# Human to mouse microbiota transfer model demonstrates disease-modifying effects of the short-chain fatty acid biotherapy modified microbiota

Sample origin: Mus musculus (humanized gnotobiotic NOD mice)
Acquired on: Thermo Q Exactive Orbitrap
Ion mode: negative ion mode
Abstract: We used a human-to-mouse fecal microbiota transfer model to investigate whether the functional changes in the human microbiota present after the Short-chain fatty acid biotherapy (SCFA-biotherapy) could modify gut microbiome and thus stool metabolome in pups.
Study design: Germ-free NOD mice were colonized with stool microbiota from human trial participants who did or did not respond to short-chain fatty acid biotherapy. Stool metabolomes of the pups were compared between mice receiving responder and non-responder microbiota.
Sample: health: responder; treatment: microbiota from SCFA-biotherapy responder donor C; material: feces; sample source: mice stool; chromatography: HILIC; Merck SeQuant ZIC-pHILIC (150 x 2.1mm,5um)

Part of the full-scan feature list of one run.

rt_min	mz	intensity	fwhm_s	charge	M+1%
11.95	173.057	5.2e5	26	-	-
11.95	220.062	4.5e5	15	-	-
11.95	181.034	3.7e5	9	-	-
11.95	256.094	3.0e5	38	-	-
11.95	315.120	3.0e5	72	-	-
11.95	215.038	2.6e5	20	-	-
11.95	110.036	2.4e5	16	-	-
11.95	552.203	2.4e5	15	-	-
11.96	347.113	4.9e5	28	-	-
11.96	135.045	3.3e5	18	-	-
11.96	137.050	2.9e5	7	-	-
11.96	364.115	2.5e5	14	-	-
11.98	312.070	9.9e5	21	1	15
11.98	176.035	7.6e5	14	-	-
11.98	234.038	5.0e5	22	-	-
11.98	374.071	4.6e5	16	-	-
11.98	316.151	2.6e5	31	-	-
11.98	307.047	2.4e5	10	-	-
11.98	344.146	2.4e5	23	-	-
11.99	243.026	1.1e6	14	-	-
11.99	205.035	7.9e5	18	-	-
11.99	178.051	6.4e5	15	-	-
11.99	308.997	4.8e5	15	-	-
11.99	232.028	4.0e5	15	-	-
11.99	425.167	3.0e5	16	-	-
11.99	213.077	3.0e5	38	-	-
11.99	345.110	2.4e5	6	-	-
11.99	101.989	2.3e5	39	-	-
11.99	150.017	2.3e5	48	-	-
12.01	209.066	1.3e6	38	-	-
12.01	290.123	4.2e5	31	-	-
12.01	181.067	3.0e5	12	-	-
12.01	408.151	2.4e5	10	-	-
12.02	243.062	3.2e5	22	-	-
12.02	137.072	3.1e5	5	-	-
12.04	187.061	5.1e5	28	-	-
12.04	229.083	2.8e5	22	-	-
12.04	445.152	2.5e5	14	-	-
12.05	249.062	1.1e6	57	-	-
12.05	186.077	6.0e5	70	-	-
12.05	149.058	3.2e5	5	-	-
12.05	400.148	2.8e5	22	-	-
12.07	305.021	3.8e5	14	-	-
12.07	179.043	3.2e5	5	-	-
12.07	223.044	2.7e5	13	-	-
12.08	238.072	5.7e5	32	-	-
12.08	456.173	2.8e5	32	-	-
12.08	113.036	2.3e5	43	-	-
12.10	203.067	1.6e6	20	-	-
12.10	173.082	1.3e6	46	-	-
12.10	243.124	9.5e5	49	-	-
12.10	161.009	3.0e5	16	-	-
12.11	244.046	1.9e6	14	-	-
12.11	204.029	1.7e6	21	-	-
12.11	329.111	9.9e5	35	-	-
12.11	162.031	8.6e5	26	-	-
12.11	160.040	4.0e5	25	-	-
12.11	132.030	3.5e5	20	-	-
12.11	277.117	3.3e5	11	-	-
12.11	208.061	2.9e5	26	-	-
12.11	337.095	2.8e5	20	-	-
12.11	255.050	2.5e5	35	-	-
12.13	231.087	8.7e5	70	-	-
12.13	239.103	8.5e5	23	-	-
12.13	316.116	8.0e5	34	-	-
12.13	276.109	7.0e5	92	-	-
12.13	306.087	2.8e5	12	-	-
12.13	244.021	2.4e5	21	-	-
12.14	119.035	1.6e6	22	-	-
12.14	179.072	3.5e5	11	-	-
12.14	351.090	2.9e5	20	-	-
12.16	255.135	1.7e6	16	1	13
12.16	206.067	9.1e5	24	-	-
12.16	149.058	5.4e5	10	-	-
12.16	353.147	4.1e5	20	-	-
12.16	185.057	4.0e5	20	-	-
12.16	199.016	2.3e5	15	-	-
12.17	372.026	1.2e6	13	1	16
12.17	233.028	2.8e5	24	-	-
12.17	258.182	2.6e5	27	-	-
12.17	252.049	2.3e5	14	-	-
12.19	171.028	9.1e5	21	-	-
12.19	395.120	4.5e5	16	-	-
12.19	237.088	2.7e5	23	-	-
12.19	330.082	2.6e5	23	-	-
12.19	225.050	2.4e5	22	-	-
12.21	308.101	7.8e5	22	-	-
12.21	219.175	3.1e5	21	-	-
12.21	389.168	2.4e5	64	-	-
12.22	203.092	1.4e6	39	-	-
12.22	190.054	7.7e5	14	-	-
12.22	240.087	4.0e5	42	-	-
12.22	218.994	3.8e5	13	-	-
12.22	370.135	3.8e5	36	-	-
12.22	211.020	3.1e5	18	-	-
12.22	268.013	2.8e5	22	-	-
12.22	111.020	2.4e5	23	-	-
12.24	227.056	1.1e6	21	-	-
12.24	128.072	1.1e6	16	-	-
12.24	345.082	7.1e5	23	-	-
12.24	328.116	5.0e5	30	-	-
12.24	244.094	4.2e5	25	-	-
12.25	409.042	2.4e6	59	1	17
12.25	258.098	8.5e5	54	-	-
12.25	179.035	8.0e5	29	-	-
12.25	219.051	5.5e5	23	-	-
12.25	386.132	5.3e5	18	-	-
12.25	149.068	3.6e5	16	-	-
12.25	287.137	3.0e5	16	-	-
12.25	269.126	3.0e5	17	-	-
12.27	316.066	9.1e5	21	-	-
12.27	215.093	7.6e5	54	-	-
12.27	431.024	7.3e5	46	-	-
12.27	569.114	6.5e5	21	-	-
12.27	284.055	3.1e5	16	2	47
12.27	338.049	2.6e5	18	-	-
12.27	372.223	2.5e5	25	-	-
12.27	403.009	2.5e5	18	-	-
12.28	106.023	7.2e5	15	-	-
12.28	145.062	5.3e5	17	-	-
12.28	181.018	4.4e5	16	-	-
12.28	259.072	3.8e5	18	-	-
12.28	385.024	3.8e5	18	-	-
12.28	207.008	2.8e5	14	-	-
12.30	333.146	6.0e5	14	-	-
12.30	205.083	5.0e5	33	-	-
12.30	87.009	2.9e5	11	-	-
12.31	381.028	9.7e5	20	-	-
12.31	295.088	7.1e5	22	-	-
12.31	397.161	4.8e5	24	-	-
12.31	268.924	2.8e5	63	-	-
12.31	386.240	2.7e5	18	-	-
12.33	239.115	8.7e5	16	-	-
12.33	233.078	7.2e5	15	-	-
12.33	207.051	7.2e5	19	-	-
12.33	383.025	5.5e5	22	-	-
12.33	387.140	3.6e5	15	-	-
12.33	322.115	3.5e5	21	-	-
12.33	344.146	2.4e5	23	-	-
12.34	275.077	2.1e6	20	-	-
12.34	272.125	7.8e5	15	-	-
12.34	143.046	4.2e5	18	-	-
12.34	248.059	3.8e5	36	-	-
12.34	261.098	2.6e5	18	-	-
12.36	215.056	1.9e6	18	1	12
12.36	320.099	5.9e5	51	-	-
12.36	210.077	4.8e5	33	-	-
12.36	400.867	4.5e5	36	-	-
12.36	259.094	2.9e5	66	-	-
12.37	204.051	6.4e5	27	-	-
12.37	317.099	3.4e5	50	-	-
12.39	122.085	1.6e6	15	-	-
12.39	160.061	1.3e6	26	-	-
12.39	294.903	1.0e6	77	-	-
12.39	219.031	5.8e5	12	-	-
12.39	189.943	2.5e5	73	-	-
12.40	263.056	2.5e6	18	1	19
12.40	216.099	9.2e5	20	-	-
12.40	117.075	5.4e5	15	-	-
12.40	193.023	3.4e5	18	-	-
12.40	209.012	3.3e5	36	-	-
12.40	281.066	3.0e5	32	-	-
12.42	233.103	1.4e6	42	-	-
12.42	334.896	6.5e5	68	-	-
12.42	152.986	6.0e5	13	-	-
12.42	282.060	3.2e5	43	-	-
12.42	188.093	2.8e5	50	-	-
12.43	140.978	2.0e6	116	-	-
12.43	187.109	1.3e6	15	-	-
12.43	114.020	3.6e5	17	-	-
12.45	172.024	5.9e5	16	-	-
12.45	173.045	2.4e5	29	-	-
12.46	171.041	2.5e6	22	-	-
12.46	150.042	2.3e6	16	-	-
12.46	200.056	1.8e6	23	-	-
12.46	283.068	6.7e5	13	-	-
12.46	585.122	5.6e5	25	1	32
12.48	145.984	5.6e5	91	-	-
12.48	338.110	5.1e5	19	-	-
12.48	87.009	3.6e5	28	-	-
12.48	250.082	2.5e5	20	-	-
12.48	161.057	2.4e5	15	-	-
12.48	382.139	2.4e5	35	-	-
12.49	361.126	9.3e5	26	-	-
12.49	185.012	6.5e5	13	-	-
12.49	202.060	4.1e5	27	-	-
12.51	242.114	1.0e6	19	-	-
12.51	202.036	5.3e5	14	-	-
12.51	242.052	2.6e5	15	-	-
12.52	180.078	1.7e6	20	-	-
12.52	94.980	1.7e6	5	-	-
12.52	136.088	9.4e5	24	-	-
12.52	312.914	3.6e5	73	-	-
12.52	401.167	3.4e5	33	-	-
12.54	200.068	1.6e6	19	-	-
12.54	174.041	5.5e5	14	-	-
12.54	314.071	5.5e5	24	-	-
12.54	192.981	2.8e5	15	-	-
12.54	203.997	2.6e5	19	-	-
12.54	193.035	2.5e5	22	-	-
